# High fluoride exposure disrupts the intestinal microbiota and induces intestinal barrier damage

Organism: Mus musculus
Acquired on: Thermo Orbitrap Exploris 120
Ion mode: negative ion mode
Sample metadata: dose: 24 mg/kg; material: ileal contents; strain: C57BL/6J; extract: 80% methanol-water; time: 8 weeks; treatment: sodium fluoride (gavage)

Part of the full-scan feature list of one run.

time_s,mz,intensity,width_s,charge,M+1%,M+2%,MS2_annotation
386,134.8943,2.8e7,2,-,-,-,
386,98.9389,7.2e6,4,-,-,-,
386,377.1414,2.7e7,2,1,27,4,
386,115.9205,1.9e7,8,1,1,3,
386,145.9232,1.0e7,4,-,-,-,
386,621.4360,9.2e6,4,1,38,9,
386,117.9284,5.6e6,2,-,-,-,
386,144.9231,9.2e7,3,-,-,-,
387,410.2723,7.1e6,2,1,24,3,C23H40NO3S-
388,363.2018,4.6e6,2,1,24,7,
389,271.2272,6.9e7,3,1,18,2,C16H31O3-
389,371.1521,5.7e6,3,1,24,5,
390,134.8943,2.5e7,4,-,-,-,
390,338.2693,4.1e6,3,1,21,-,C20H36NO3-
391,474.3004,7.8e6,2,1,33,6,C31H40NO3-
392,136.8914,9.2e6,5,-,-,-,
393,134.8944,3.5e7,3,-,-,-,
393,145.9232,8.8e6,3,-,-,-,
393,378.3003,7.7e6,2,1,25,4,
393,327.2322,4.0e6,2,1,25,3,
393,144.9231,7.9e7,7,-,-,-,
393,427.1572,2.2e7,2,1,33,7,
396,450.3003,8.9e6,2,1,31,6,
398,423.3258,5.1e6,4,1,33,6,
398,327.2897,9.4e6,6,1,22,3,C20H39O3-
399,134.8943,2.0e7,3,-,-,-,
400,426.3001,1.1e8,3,1,30,5,C27H40NO3-
400,853.6079,1.3e7,2,1,63,18,C54H81N2O6-
400,144.9230,7.8e7,1,-,-,-,
400,526.2254,3.4e7,3,1,39,10,
400,134.8943,2.6e7,1,-,-,-,
400,462.2770,9.2e6,3,1,30,33,
401,144.9231,9.1e7,4,-,-,-,
401,134.8943,3.0e7,3,-,-,-,
401,403.1572,1.4e7,2,1,30,6,
401,145.9232,9.7e6,8,-,-,-,
402,136.8914,7.9e6,3,-,-,-,
403,392.3158,2.3e7,2,1,25,4,C24H42NO3-
403,492.2412,4.1e6,2,1,39,8,
404,491.3402,3.5e7,9,1,39,13,
404,537.3458,1.1e7,7,1,40,13,
407,134.8943,3.0e7,2,-,-,-,
407,527.3172,1.1e7,3,1,38,44,
407,383.1883,5.7e7,5,1,30,-,
407,98.9389,1.0e7,2,-,-,-,
408,101.9335,2.6e7,3,-,-,-,
408,471.3317,2.1e7,2,1,27,5,C26H47O7-
408,265.1473,2.0e7,4,-,-,-,C12H26O4S [M-H]-
408,117.9284,1.6e7,4,1,9,-,
408,778.5669,1.4e7,6,1,41,12,C41H80NO12-
408,327.2898,7.9e6,3,1,19,-,C20H39O3-
408,114.9338,7.6e6,5,-,-,-,
408,616.4607,4.3e6,3,1,41,11,
408,379.1570,2.7e8,3,1,29,-,
408,100.9334,2.3e8,8,1,0,3,
408,144.9231,1.5e8,4,-,-,-,
408,116.9283,1.4e8,5,-,-,-,
408,465.3034,5.2e7,3,1,33,3,
408,115.9204,2.5e7,2,1,3,1,
408,145.9232,1.7e7,9,1,10,2,
408,476.2773,1.2e7,3,1,24,-,C23H43NO7P-
408,231.9312,9.5e6,3,-,-,-,
408,353.3050,9.4e6,3,1,23,-,C22H41O3-
408,285.2429,8.6e6,3,1,19,-,C17H33O3-
408,142.9287,7.6e6,9,-,-,-,
408,399.3469,5.5e6,3,1,29,-,
408,726.6240,5.3e6,4,1,48,-,C43H84NO7-
408,600.5197,4.8e6,3,-,-,-,C35H70NO6-
409,101.9335,2.6e7,1,-,-,-,
409,216.8533,1.4e7,2,-,-,-,
409,279.2323,1.2e7,2,1,21,-,
409,426.3003,1.1e7,3,1,28,6,
409,132.9232,8.6e6,8,-,-,-,
409,574.4505,4.2e6,3,1,33,-,
409,339.1988,4.6e6,3,1,24,-,
409,369.3364,5.1e7,3,1,26,4,
409,377.1627,1.4e7,3,1,19,-,
409,555.2719,5.6e6,3,1,34,-,LPG 22:6; C28H45O9P [M-H]-
409,381.1605,1.1e7,3,-,-,-,
409,582.5092,9.6e6,4,1,38,-,C35H68NO5-
410,115.9205,2.5e7,6,-,-,-,
410,452.3160,1.2e7,2,1,33,5,
410,101.9335,2.5e7,5,1,5,-,
410,455.2097,4.9e6,2,1,36,-,
411,391.2609,6.5e6,2,1,27,33,
411,128.0099,6.1e6,4,1,4,-,
412,429.1940,2.4e7,3,1,31,6,
412,572.4805,5.0e6,3,1,39,29,
413,134.8943,3.6e7,3,-,-,-,
413,136.8914,1.1e7,7,-,-,-,
414,369.2044,3.7e7,3,1,24,38,
414,379.2328,3.3e8,3,1,27,6,
414,333.2279,4.1e7,3,1,23,6,
418,136.8914,7.3e6,1,-,-,-,
419,355.3208,1.5e7,9,-,-,-,
419,136.8914,8.5e6,5,-,-,-,
420,145.9233,7.7e6,10,-,-,-,
420,144.9231,6.6e7,3,-,-,-,
420,134.8944,2.7e7,3,-,-,-,
421,98.9390,4.3e6,14,-,-,-,
